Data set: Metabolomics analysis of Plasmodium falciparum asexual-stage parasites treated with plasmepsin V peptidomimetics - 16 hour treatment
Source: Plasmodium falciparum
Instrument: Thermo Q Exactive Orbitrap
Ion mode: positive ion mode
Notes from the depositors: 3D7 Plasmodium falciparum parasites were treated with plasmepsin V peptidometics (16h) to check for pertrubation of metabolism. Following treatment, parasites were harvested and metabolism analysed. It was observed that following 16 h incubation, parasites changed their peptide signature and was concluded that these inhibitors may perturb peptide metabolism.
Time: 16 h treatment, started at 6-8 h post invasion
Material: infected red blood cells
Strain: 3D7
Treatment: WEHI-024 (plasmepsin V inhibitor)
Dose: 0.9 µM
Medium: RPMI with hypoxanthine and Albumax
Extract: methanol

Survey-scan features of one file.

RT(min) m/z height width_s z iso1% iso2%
14.53 815.696 7.7e4 8 - - -
14.53 653.926 6.9e4 6 - - -
14.53 309.058 6.8e4 14 - - -
14.53 127.032 5.9e4 10 - - -
14.53 209.068 5.9e4 24 - - -
14.53 301.920 5.8e4 15 - - -
14.53 392.286 5.6e4 10 - - -
14.54 631.944 1.6e5 9 - - -
14.54 167.034 1.5e5 12 - - -
14.54 707.856 1.5e5 8 - - -
14.54 617.177 1.2e5 36 - - -
14.54 215.618 1.2e5 6 - - -
14.54 171.149 1.1e5 19 - - -
14.54 430.963 1.1e5 9 - - -
14.54 258.118 8.8e4 16 - - -
14.54 156.063 8.1e4 5 - - -
14.54 276.195 7.5e4 8 - - -
14.54 468.918 7.1e4 9 - - -
14.54 319.892 7.1e4 18 - - -
14.54 361.100 6.0e4 10 - - -
14.54 213.178 3.7e4 7 - - -
14.54 285.241 3.4e4 8 - - -
14.56 408.981 3.0e5 13 - - -
14.56 448.935 2.1e5 13 - - -
14.56 484.892 2.1e5 13 - - -
14.56 149.057 1.7e5 12 - - -
14.56 669.899 1.5e5 13 - - -
14.56 371.025 1.4e5 12 - - -
14.56 263.926 1.3e5 17 - - -
14.56 486.891 1.1e5 9 - - -
14.56 212.074 9.2e4 9 - - -
14.56 384.114 8.9e4 6 - - -
14.56 247.166 7.2e4 12 - - -
14.56 173.081 5.0e4 16 - - -
14.56 327.007 4.1e4 11 - - -
14.56 150.026 4.0e4 10 - - -
14.56 393.310 3.7e4 6 - - -
14.58 221.024 1.8e5 11 - - -
14.58 225.970 1.3e5 11 - - -
14.58 361.884 1.2e5 16 - - -
14.58 357.282 7.4e4 50 - - -
14.58 250.188 3.9e4 5 - - -
14.58 221.042 3.7e4 14 - - -
14.58 174.087 3.3e4 12 - - -
14.59 335.063 2.7e5 11 - - -
14.59 179.106 1.5e5 9 - - -
14.59 584.848 1.5e5 11 - - -
14.59 323.144 1.2e5 10 - - -
14.59 447.940 9.1e4 9 - - -
14.59 251.164 7.6e4 15 - - -
14.59 807.811 7.3e4 7 - - -
14.61 684.803 1.1e5 16 - - -
14.61 399.839 9.6e4 9 - - -
14.61 709.854 9.2e4 6 - - -
14.61 224.976 4.2e4 11 - - -
14.62 461.840 9.0e4 17 - - -
14.62 264.119 3.8e4 7 - - -
14.64 146.980 8.7e4 8 - - -
14.64 340.225 7.6e4 9 - - -
14.65 317.894 2.4e5 20 - - -
14.65 100.112 1.2e5 17 - - -
14.67 661.751 1.2e5 8 - - -
14.67 310.113 9.6e4 9 - - -
14.67 130.010 9.0e4 6 - - -
14.67 233.035 8.6e4 9 - - -
14.67 199.169 4.0e4 22 - - -
14.69 85.048 1.5e5 10 - - -
14.69 398.323 4.1e4 8 - - -
14.72 130.030 2.6e5 10 - - -
14.72 168.005 1.3e5 12 - - -
14.72 160.901 1.2e5 18 - - -
14.72 130.090 1.1e5 8 - - -
14.72 422.901 1.0e5 5 - - -
14.72 194.084 5.7e4 20 - - -
14.73 331.755 1.7e5 19 - - -
14.73 192.138 1.5e5 8 - - -
14.73 378.785 9.7e4 6 - - -
14.73 340.829 5.8e4 20 - - -
14.73 190.118 4.8e4 7 - - -
14.73 218.110 4.7e4 15 - - -
14.73 85.028 4.1e4 14 - - -
14.75 293.145 1.8e5 8 - - -
14.75 268.190 1.6e5 31 - - -
14.76 131.047 1.1e5 16 - - -
14.76 145.097 4.7e4 11 - - -
14.76 85.052 4.0e4 13 - - -
14.78 147.119 3.0e5 5 - - -
14.78 130.037 2.5e5 6 - - -
14.78 130.041 2.3e5 9 - - -
14.78 260.944 2.2e5 11 - - -
14.78 358.164 1.8e5 14 - - -
14.78 224.986 1.3e5 5 - - -
14.78 176.868 5.3e4 23 - - -
14.80 171.076 1.5e5 8 - - -
14.80 130.012 1.4e5 10 - - -
14.80 462.348 1.2e5 6 - - -
14.80 250.118 1.1e5 11 - - -
14.80 96.928 9.9e4 12 - - -
14.80 151.096 9.7e4 9 - - -
14.80 195.079 5.8e4 19 - - -
